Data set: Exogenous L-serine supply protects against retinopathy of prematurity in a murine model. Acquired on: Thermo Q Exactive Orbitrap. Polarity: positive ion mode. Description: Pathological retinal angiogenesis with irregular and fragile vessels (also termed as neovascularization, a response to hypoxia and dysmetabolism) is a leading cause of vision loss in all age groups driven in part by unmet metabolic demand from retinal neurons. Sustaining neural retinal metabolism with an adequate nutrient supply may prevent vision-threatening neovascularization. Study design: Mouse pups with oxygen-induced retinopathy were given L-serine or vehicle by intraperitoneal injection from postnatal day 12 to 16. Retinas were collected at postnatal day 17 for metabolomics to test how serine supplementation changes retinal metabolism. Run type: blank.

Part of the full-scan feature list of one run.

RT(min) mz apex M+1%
1.56 98.0715 1.2e6 -
1.56 110.0713 6.7e5 3
1.56 112.0869 6.6e5 -
1.56 124.0868 5.5e5 5
1.56 122.0712 5.2e5 4
1.56 137.0818 4.9e5 -
1.56 97.0763 4.7e5 -
1.56 140.0814 4.0e5 -
1.56 99.0555 2.7e5 -
1.56 126.0660 2.6e5 -
1.56 125.0708 2.5e5 5
1.56 151.0973 2.4e5 -
1.56 136.0866 2.4e5 -
1.56 113.0710 2.0e5 -
1.56 95.0607 1.9e5 -
1.56 138.0658 1.8e5 -
1.56 154.0969 1.8e5 -
1.56 128.0816 1.6e5 -
1.56 125.0820 1.6e5 -
1.56 111.0554 1.5e5 -
1.56 152.0813 1.5e5 -
1.56 109.0761 1.4e5 -
1.56 155.0922 1.4e5 -
1.56 100.0508 1.4e5 -
1.56 156.0762 1.3e5 -
1.56 111.0918 1.3e5 -
1.56 123.0664 1.2e5 -
1.56 179.0920 1.2e5 -
1.56 167.0922 1.2e5 -
1.56 149.0817 1.2e5 -
1.56 117.0658 1.1e5 -
1.56 153.0765 1.1e5 -
1.56 127.0864 1.1e5 -
1.56 141.0767 1.0e5 -
1.56 108.0557 9.9e4 -
1.56 139.0975 9.7e4 -
1.56 163.0972 9.7e4 -
1.56 170.0918 9.6e4 -
1.56 99.0668 9.5e4 -
1.56 124.0504 9.0e4 -
1.56 166.0969 8.5e4 -
1.56 85.0401 8.5e4 -
1.56 142.0971 8.1e4 -
1.56 165.0766 8.0e4 -
1.56 96.0559 8.0e4 -
1.56 181.1076 7.9e4 -
1.56 193.1076 7.7e4 -
1.56 134.0710 7.6e4 -
1.56 126.1024 7.5e4 -
1.56 142.0607 7.2e4 -
1.56 165.1129 7.0e4 -
1.56 138.1022 6.9e4 -
1.56 115.0866 6.9e4 -
1.56 148.0864 6.6e4 -
1.56 150.1021 6.0e4 -
1.56 164.0925 6.0e4 -
1.56 141.0655 6.0e4 -
1.56 168.1125 5.8e4 -
1.56 131.0812 5.7e4 -
1.56 164.0813 5.6e4 -
1.56 135.0662 5.5e4 -
1.63 103.9553 1.5e5 -
1.65 250.9868 5.7e4 -
1.74 105.9535 6.4e4 -
1.79 103.9554 1.7e5 -
1.96 105.9535 6.0e4 -
1.98 147.9832 8.1e4 -
2.05 103.9553 1.6e5 -
2.05 105.9534 6.2e4 -
2.11 103.9554 1.6e5 -
2.33 105.9535 5.9e4 -
2.44 98.0715 8.4e5 4
2.44 101.0711 5.7e5 -
2.44 73.0765 3.9e5 -
2.44 112.0870 2.6e5 -
2.44 75.0557 2.4e5 -
2.44 140.0814 2.3e5 -
2.44 97.0763 2.2e5 -
2.44 87.0557 2.1e5 -
2.44 84.0560 2.0e5 -
2.44 110.0713 1.9e5 -
2.44 102.0663 1.9e5 -
2.44 117.0658 1.7e5 -
2.44 74.0605 1.6e5 -
2.44 85.0764 1.5e5 -
2.44 113.0710 1.4e5 -
2.44 137.0818 1.3e5 -
2.44 128.0816 1.3e5 -
2.44 89.0713 1.2e5 -
2.44 126.0660 1.0e5 -
2.44 116.0818 9.7e4 -
2.44 100.0508 8.6e4 -
2.44 103.0867 8.3e4 -
2.44 115.0866 8.3e4 -
2.44 154.0969 7.9e4 -
2.44 131.0812 7.2e4 -
2.44 156.0762 6.6e4 -
2.44 141.0767 6.5e4 -
2.44 130.0608 5.9e4 -
2.44 151.0974 5.9e4 -
